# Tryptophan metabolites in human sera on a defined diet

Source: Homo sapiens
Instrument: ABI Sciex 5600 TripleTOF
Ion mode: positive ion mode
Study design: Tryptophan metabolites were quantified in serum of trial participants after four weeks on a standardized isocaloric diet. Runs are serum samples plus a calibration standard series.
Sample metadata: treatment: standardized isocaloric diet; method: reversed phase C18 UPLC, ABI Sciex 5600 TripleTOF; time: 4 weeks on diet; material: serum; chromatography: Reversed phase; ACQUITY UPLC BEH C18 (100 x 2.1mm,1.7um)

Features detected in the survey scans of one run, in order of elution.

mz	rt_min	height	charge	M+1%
85.001	3.11	6.1e1	-	-
122.075	3.11	5.9e1	-	-
142.100	3.15	2.9e2	-	-
182.099	3.15	2.5e2	-	-
112.086	3.15	1.8e2	-	-
293.885	3.15	1.4e2	-	-
239.265	3.15	1.0e2	-	-
147.967	3.15	9.1e1	-	-
171.131	3.15	8.9e1	-	-
185.101	3.18	1.1e3	-	-
225.098	3.18	7.6e2	-	-
149.074	3.18	4.1e2	-	-
167.088	3.18	3.9e2	-	-
158.097	3.18	3.6e2	-	-
121.076	3.18	2.8e2	-	-
69.998	3.18	1.7e2	-	-
203.114	3.18	1.7e2	-	-
107.058	3.18	1.3e2	-	-
70.070	3.18	9.5e1	-	-
75.049	3.18	6.7e1	-	-
137.073	3.22	1.0e3	-	-
173.097	3.22	4.0e2	-	-
109.075	3.22	3.5e2	-	-
127.088	3.22	3.4e2	-	-
156.087	3.22	3.3e2	-	-
175.995	3.22	3.0e2	-	-
140.106	3.22	2.9e2	-	-
371.148	3.22	2.4e2	-	-
111.054	3.22	2.2e2	-	-
371.368	3.22	1.8e2	-	-
81.076	3.22	1.8e2	-	-
168.121	3.22	1.6e2	-	-
121.039	3.22	1.4e2	-	-
209.115	3.22	1.3e2	-	-
143.950	3.22	1.1e2	-	-
118.949	3.22	1.1e2	-	-
153.109	3.22	1.1e2	-	-
99.958	3.22	8.4e1	-	-
195.970	3.22	7.6e1	-	-
148.109	3.22	7.4e1	-	-
